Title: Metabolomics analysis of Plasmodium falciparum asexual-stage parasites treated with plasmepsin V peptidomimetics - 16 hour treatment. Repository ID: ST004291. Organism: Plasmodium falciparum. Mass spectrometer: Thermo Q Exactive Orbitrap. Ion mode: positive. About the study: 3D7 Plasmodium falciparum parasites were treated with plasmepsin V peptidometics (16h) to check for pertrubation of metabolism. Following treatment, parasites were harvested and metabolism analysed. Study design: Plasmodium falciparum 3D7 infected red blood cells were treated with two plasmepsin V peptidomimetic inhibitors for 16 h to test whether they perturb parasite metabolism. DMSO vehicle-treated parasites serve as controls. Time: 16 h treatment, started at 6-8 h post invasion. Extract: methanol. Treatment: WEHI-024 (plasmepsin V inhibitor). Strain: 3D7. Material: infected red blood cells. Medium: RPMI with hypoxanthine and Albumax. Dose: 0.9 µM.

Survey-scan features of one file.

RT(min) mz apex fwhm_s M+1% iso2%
0.08 128.969 7.2e4 6 - -
0.08 128.936 5.3e4 10 - -
0.20 528.855 5.7e4 11 - -
0.20 227.151 4.0e4 11 - -
0.21 948.765 4.9e4 7 - -
0.23 664.347 3.7e4 8 - -
0.28 128.962 5.3e4 15 - -
0.29 1053.258 4.2e4 6 - -
0.29 749.796 3.8e4 8 - -
0.32 128.943 5.3e4 25 - -
0.32 329.005 4.5e4 19 - -
0.32 340.204 3.9e4 11 - -
0.34 1231.712 3.7e4 7 - -
0.34 959.756 3.6e4 7 - -
0.37 413.288 3.9e4 11 - -
0.39 227.199 5.4e4 16 - -
0.39 675.337 4.9e4 20 - -
0.39 780.796 4.7e4 6 - -
0.42 969.273 4.9e4 13 - -
0.42 832.311 4.8e4 9 67 -
0.42 499.828 4.6e4 6 - -
0.42 128.936 4.5e4 9 - -
0.42 698.789 4.0e4 7 - -
0.42 340.315 3.9e4 7 - -
0.44 435.854 6.7e4 8 - -
0.44 927.283 6.3e4 14 - -
0.44 698.793 6.2e4 40 - -
0.44 790.319 5.6e4 18 - -
0.45 128.945 5.3e4 12 - -
0.47 948.766 5.9e4 24 - -
0.50 1096.719 3.6e4 8 - -
0.51 833.782 4.0e4 6 - -
0.51 227.152 3.6e4 13 - -
0.53 780.799 6.2e4 8 - -
0.53 128.963 5.9e4 30 - -
0.53 352.753 4.8e4 7 - -
0.53 487.868 3.6e4 12 - -
0.55 1158.720 6.4e4 5 - -
0.55 128.970 6.1e4 9 - -
0.56 539.847 4.8e4 4 - -
0.59 128.966 3.6e4 7 - -
0.61 1053.759 4.3e4 14 - -
0.63 844.772 4.1e4 18 - -
0.63 633.347 3.7e4 9 - -
0.64 664.347 3.7e4 7 - -
0.66 1231.709 4.0e4 18 - -
0.67 340.302 6.2e4 21 - -
0.69 100.112 6.7e4 90 - -
0.69 128.963 6.5e4 25 - -
0.71 1147.728 4.6e4 16 - -
0.72 464.834 5.5e4 7 - -
0.72 832.811 3.7e4 11 - -
0.74 1242.700 4.0e4 19 - -
0.74 875.773 4.0e4 5 - -
0.74 121.072 3.6e4 7 - -
0.75 1137.738 4.3e4 6 - -
0.77 506.873 5.4e4 23 - -
0.77 748.330 3.7e4 12 - -
0.80 128.973 4.0e4 10 - -
0.85 128.965 5.4e4 10 - -
0.85 1125.745 5.3e4 18 - -
0.85 695.850 5.1e4 12 - -
0.85 528.854 4.5e4 10 - -
0.87 539.847 4.0e4 6 - -
0.88 251.164 6.5e4 12 - -
0.88 1116.734 4.9e4 21 - -
0.88 927.783 3.8e4 11 - -
0.90 452.358 4.4e4 9 - -
0.91 916.293 3.7e4 15 - -
0.93 128.943 5.9e4 20 - -
0.93 128.969 5.4e4 10 - -
0.95 928.754 5.6e4 6 - -
0.95 128.935 4.0e4 14 - -
0.95 227.151 3.9e4 13 - -
0.96 517.865 5.7e4 10 - -
0.96 236.922 4.8e4 9 - -
1.01 665.818 4.2e4 8 - -
1.01 675.338 3.8e4 10 - -
1.01 212.033 3.8e4 13 - -
1.04 128.962 6.0e4 22 - -
1.04 497.855 4.1e4 6 - -
1.06 340.302 5.6e4 26 - -
1.07 327.007 4.7e4 7 - -
1.09 1147.726 4.2e4 20 - -
1.09 700.623 3.7e4 8 - -
1.10 874.301 4.3e4 10 - -
1.12 780.800 5.2e4 9 - -
1.12 723.473 4.5e4 10 - -
1.12 304.248 3.8e4 11 - -
1.12 720.773 3.7e4 8 - -
1.14 623.828 3.8e4 10 - -
1.15 475.873 5.4e4 10 - -
1.17 790.319 3.9e4 30 - -
1.18 128.970 7.1e4 9 - -
1.18 128.963 6.3e4 31 - -
1.18 1011.765 4.2e4 16 - -
1.18 340.203 3.9e4 16 - -
1.22 128.945 4.9e4 8 - -
1.22 227.199 4.2e4 4 - -
1.22 1095.248 3.6e4 17 - -
1.25 1053.759 4.1e4 8 - -
1.26 1273.702 3.9e4 12 - -
1.28 128.937 6.3e4 22 - -
1.28 928.756 5.0e4 10 - -
1.28 938.273 3.6e4 7 - -
1.30 212.033 5.2e4 7 - -
1.30 352.754 4.7e4 11 - -
1.30 843.801 4.6e4 14 - -
1.30 497.855 4.2e4 7 - -
1.30 317.171 3.8e4 11 - -
1.31 447.849 3.8e4 13 - -
1.33 958.281 4.5e4 8 - -
1.33 475.873 3.9e4 8 - -
1.34 453.277 4.0e4 7 - -
1.34 927.783 3.6e4 6 - -
1.36 706.340 4.0e4 6 - -
1.38 227.217 4.1e4 4 - -
1.38 1053.257 3.6e4 11 - -
1.39 665.818 4.0e4 7 - -
1.42 927.284 5.4e4 11 - -
1.42 780.799 5.2e4 11 - -
1.42 885.292 5.2e4 20 - -
1.44 413.288 3.9e4 8 - -
1.44 128.966 3.8e4 8 - -
1.45 1262.710 6.0e4 29 - -
1.45 948.765 5.8e4 6 - -
1.47 128.970 6.9e4 5 - -
1.47 227.152 4.1e4 21 - -
1.49 128.934 4.2e4 7 - -
1.49 173.080 3.9e4 7 - -
1.50 1178.729 6.9e4 18 - -
1.50 969.774 4.8e4 16 - -
1.50 675.337 4.4e4 6 - -
1.50 958.284 4.0e4 9 - -
1.53 1063.748 7.1e4 13 - -
1.53 1137.737 5.4e4 7 - -
1.55 804.754 4.6e4 21 - -
1.55 1231.711 3.8e4 11 - -
1.57 128.972 7.1e4 5 - -
1.57 790.320 5.5e4 4 - -
1.57 340.340 4.4e4 6 - -
1.57 227.138 3.7e4 5 - -
1.57 707.809 3.6e4 5 - -
1.57 227.219 3.6e4 3 - -
1.60 343.306 6.0e4 10 - -
1.60 118.086 4.7e4 18 - -
1.63 916.293 3.8e4 10 - -
1.65 581.837 4.8e4 10 - -
1.65 917.764 4.4e4 6 - -
1.66 495.882 4.4e4 8 - -
1.66 196.133 4.0e4 13 - -
1.66 159.117 3.9e4 6 - -
1.66 168.123 3.8e4 9 - -
1.66 250.161 3.6e4 8 - -
1.68 128.943 6.1e4 49 - -
1.68 195.065 4.7e4 25 - -
1.68 413.790 3.7e4 8 - -
1.68 393.311 3.6e4 9 - -
1.68 780.805 3.5e4 8 - -
1.69 251.164 7.2e4 11 - -
1.71 506.873 7.3e4 21 - -
1.74 158.154 4.8e4 19 - -
1.76 979.764 7.5e4 10 - -
1.76 128.963 6.9e4 25 - -
1.76 340.302 5.6e4 17 - -
1.76 1147.729 4.6e4 10 - -
1.76 227.199 4.5e4 9 - -
1.76 1096.722 4.0e4 6 - -
1.77 214.090 5.9e4 14 - -
1.79 948.766 6.2e4 14 - -
1.79 317.172 4.6e4 8 - -
1.79 265.179 4.1e4 7 - -
1.84 327.008 4.7e4 25 - -
1.85 633.347 5.6e4 4 - -
1.85 759.319 5.0e4 8 - -
1.85 199.169 4.8e4 14 - -
1.85 885.292 4.7e4 9 - -
1.85 927.784 4.0e4 10 - -
1.87 633.849 8.3e4 10 - -
1.87 1011.267 5.8e4 14 91 -
1.88 466.843 7.7e4 18 - -
1.88 128.936 6.2e4 9 - -
1.88 1032.753 4.6e4 30 - -
1.88 128.972 4.4e4 5 - -
1.88 340.190 4.2e4 9 - -
1.90 665.820 4.1e4 7 - -
1.93 698.789 6.7e4 14 - -
1.93 343.305 5.0e4 13 - -
1.93 151.032 4.4e4 25 - -
1.93 128.966 4.0e4 28 - -
1.93 300.204 3.9e4 7 - -
1.95 1158.720 5.9e4 11 - -
1.95 528.854 4.8e4 13 - -
1.95 958.283 3.7e4 15 - -
1.98 340.302 6.1e4 29 - -
1.99 537.873 9.3e4 33 - -
1.99 506.873 7.2e4 6 - -
1.99 698.542 3.6e4 10 - -
1.99 435.331 3.6e4 12 - -
2.01 128.963 6.2e4 16 - -
2.01 864.784 5.5e4 9 - -
2.01 227.199 4.6e4 10 - -
2.01 675.838 3.7e4 13 - -
2.03 128.970 6.8e4 9 - -
2.03 1105.737 6.6e4 155 - -
2.03 780.800 4.7e4 13 - -
2.04 843.302 7.5e4 5 - -
2.04 1011.265 3.9e4 12 - -
2.06 1083.755 5.2e4 13 - -
2.06 1053.758 3.8e4 13 - -
2.07 748.328 4.4e4 6 - -
2.09 128.943 7.5e4 24 - -
2.09 218.110 4.9e4 11 - -
2.11 128.963 7.1e4 5 - -
2.11 128.936 6.2e4 19 - -
2.14 447.848 6.0e4 7 - -
2.14 706.338 5.3e4 4 - -
2.15 611.867 4.6e4 25 - -
2.15 517.865 4.5e4 8 - -
2.15 124.087 4.0e4 5 - -
2.17 1125.746 5.1e4 15 - -
2.20 895.783 9.8e4 83 - -
2.20 581.838 4.2e4 7 - -
2.22 185.042 4.4e4 10 - -
2.25 790.320 5.1e4 5 - -
2.25 495.882 5.0e4 15 - -
2.25 1095.742 3.8e4 12 - -
2.28 780.800 6.4e4 8 - -
2.28 130.159 4.6e4 12 - -
2.28 1273.701 3.8e4 10 - -
2.28 664.347 3.6e4 18 - -
2.31 612.835 5.7e4 31 - -
2.31 917.764 4.2e4 22 - -
2.33 128.963 7.2e4 13 - -
2.33 832.311 5.6e4 21 - -
2.34 435.854 4.8e4 17 - -
2.34 969.273 4.8e4 10 - -
2.34 707.809 4.5e4 31 - -
2.34 1095.248 4.0e4 14 - -
2.34 1262.706 3.8e4 8 - -
2.38 720.774 6.2e4 18 - -
2.38 980.265 4.0e4 14 - -
2.38 163.133 3.7e4 6 - -
2.41 760.791 6.9e4 12 - -
2.41 128.963 6.6e4 7 - -
2.41 413.289 4.3e4 14 - -
2.42 833.781 4.3e4 10 - -
2.45 227.152 4.0e4 5 - -
2.47 128.972 5.5e4 14 - -
2.47 958.284 4.5e4 5 - -
2.47 497.306 4.3e4 10 - -
2.47 444.873 3.8e4 7 - -
2.49 696.817 5.7e4 33 - -
2.49 158.154 4.1e4 9 - -
2.50 927.284 6.0e4 8 - -
2.50 780.797 5.8e4 7 - -
2.57 272.233 4.1e4 7 - -
2.58 128.945 6.6e4 10 - -
2.58 612.835 6.6e4 11 - -
2.58 864.783 5.8e4 6 - -
2.58 695.849 5.1e4 18 - -
2.58 199.169 4.1e4 8 - -
2.60 128.962 6.5e4 21 - -
2.60 251.164 6.3e4 23 - -
2.60 393.311 3.9e4 14 - -
2.60 227.134 3.6e4 10 - -
2.61 128.969 1.1e5 5 - -
2.61 227.212 5.1e4 5 - -
2.61 1011.769 3.9e4 8 - -
2.61 748.328 3.8e4 9 - -
2.63 592.798 7.7e4 24 - -
2.63 832.311 5.3e4 7 - -
2.63 495.882 5.1e4 10 - -
2.63 916.292 4.1e4 11 - -
2.63 212.033 4.1e4 16 - -
2.63 317.172 4.0e4 8 - -
2.63 363.243 3.9e4 8 - -
2.63 1095.741 3.9e4 6 - -
2.63 728.320 3.6e4 6 - -
2.64 1137.738 4.2e4 4 - -
2.64 938.274 3.7e4 6 - -
2.66 373.232 5.8e4 20 - -
2.66 342.885 4.2e4 5 - -
2.66 1147.728 4.2e4 30 - -
2.68 948.768 6.2e4 11 - -
2.68 928.756 6.2e4 21 - -
2.68 885.293 4.7e4 5 - -
2.68 185.042 4.1e4 19 - -
2.68 320.904 3.6e4 17 - -
2.69 475.872 4.7e4 5 - -
2.69 132.965 4.2e4 5 - -
2.69 1031.778 3.8e4 9 - -
2.71 801.311 7.3e4 6 - -
2.71 128.970 7.2e4 20 - -
2.71 1189.720 6.0e4 31 - -
2.71 623.827 4.3e4 4 - -
2.72 636.791 1.1e5 80 - -
2.72 1200.710 5.4e4 12 - -
2.72 497.855 4.6e4 4 - -
2.74 128.943 7.2e4 67 - -
2.74 453.277 5.4e4 36 - -
2.74 785.473 4.5e4 8 - -
2.74 348.773 4.3e4 12 - -
2.76 195.065 4.3e4 6 - -
2.76 130.159 3.9e4 11 - -
2.77 352.754 6.3e4 9 - -
2.77 100.112 5.9e4 32 - -
2.77 611.866 5.0e4 10 - -
2.79 173.080 4.2e4 19 - -
2.79 622.355 4.0e4 10 - -
2.80 214.090 6.6e4 34 - -
2.80 1083.754 6.3e4 6 - -
2.80 1011.265 5.4e4 35 - -
2.80 435.855 4.7e4 10 - -
2.80 453.892 3.7e4 6 - -
2.82 128.963 6.8e4 19 - -
2.82 539.846 5.9e4 13 - -
2.82 519.836 4.4e4 10 - -
2.82 1095.247 3.9e4 10 - -
2.82 664.347 3.6e4 12 - -
2.83 537.874 8.5e4 8 - -
2.83 169.949 5.5e4 24 - -
2.83 499.828 4.4e4 20 - -
2.83 665.817 3.9e4 4 - -
2.87 1001.748 3.5e4 23 - -
2.88 1178.730 6.6e4 34 - -
2.90 1114.759 1.2e5 145 17 -
2.90 128.963 6.6e4 5 - -
2.90 1053.758 5.3e4 16 - -
2.90 128.966 3.7e4 11 - -
2.90 274.898 3.7e4 144 - -
2.91 207.124 4.5e4 21 - -
2.91 340.179 3.6e4 10 - -
2.93 128.937 6.8e4 9 - -
2.95 790.319 5.3e4 22 - -
2.96 782.773 6.5e4 54 - -
2.96 720.774 5.4e4 11 - -
2.96 896.283 4.4e4 4 - -
2.98 698.794 1.0e5 75 - -
2.98 465.885 4.7e4 13 - -
2.98 1012.738 4.6e4 5 - -
2.98 969.274 4.2e4 11 - -
2.98 393.311 3.8e4 10 - -
2.99 717.329 6.4e4 22 - -
2.99 497.855 4.0e4 7 - -
2.99 250.160 3.5e4 8 - -
3.01 528.888 4.9e4 21 - -
3.01 622.357 4.5e4 4 - -
3.01 1198.738 4.1e4 12 - -
3.03 403.885 4.0e4 5 - -
3.04 1032.752 5.8e4 10 - -
3.04 844.772 5.2e4 32 - -
3.04 1262.710 5.1e4 9 - -
3.06 487.869 4.3e4 19 - -
3.07 464.834 6.3e4 10 - -
3.07 352.754 5.2e4 7 - -
3.07 241.154 4.7e4 5 - -
3.07 623.828 4.3e4 14 - -
3.09 592.830 1.3e5 87 - -
3.09 100.112 8.3e4 18 - -
3.09 341.885 6.9e4 88 - -
3.09 340.302 6.7e4 52 - -
3.10 506.873 6.4e4 19 - -
3.10 343.305 5.9e4 38 - -
3.10 938.274 3.7e4 9 - -
3.12 239.089 6.6e4 69 - -
3.12 528.854 5.2e4 11 - -
3.12 256.059 4.3e4 15 - -
3.14 398.884 1.2e5 166 - -
3.14 251.164 6.6e4 7 - -
3.14 456.351 5.0e4 15 - -
3.14 655.831 3.6e4 10 - -
3.15 128.963 7.5e4 26 - -
3.15 1022.256 3.8e4 9 - -
3.17 549.868 5.9e4 40 - -
3.17 696.814 5.7e4 4 - -
3.17 1189.719 5.7e4 37 - -
3.17 1137.739 5.6e4 5 - -
3.18 1242.701 6.0e4 19 - -
3.18 1063.750 5.4e4 10 - -
3.18 874.301 4.8e4 9 - -
3.18 927.282 4.8e4 13 - -
3.20 633.348 5.4e4 15 - -
3.20 780.803 5.1e4 10 - -
3.20 452.359 4.2e4 10 - -
3.20 1167.736 3.8e4 6 - -
3.20 128.991 3.8e4 6 - -
3.21 664.347 4.1e4 9 - -
3.23 559.855 1.0e5 14 - -
3.23 948.767 5.1e4 7 - -
3.25 1158.720 6.3e4 20 - -
3.25 885.292 6.1e4 37 114 -
3.25 1231.711 4.7e4 5 - -
3.25 571.848 3.8e4 11 - -
3.26 1105.736 6.5e4 24 - -
3.26 381.903 6.3e4 48 - -
3.26 759.817 4.9e4 9 - -
3.26 969.273 4.4e4 14 - -
3.29 362.742 1.3e5 74 - -
3.29 779.830 5.4e4 14 - -
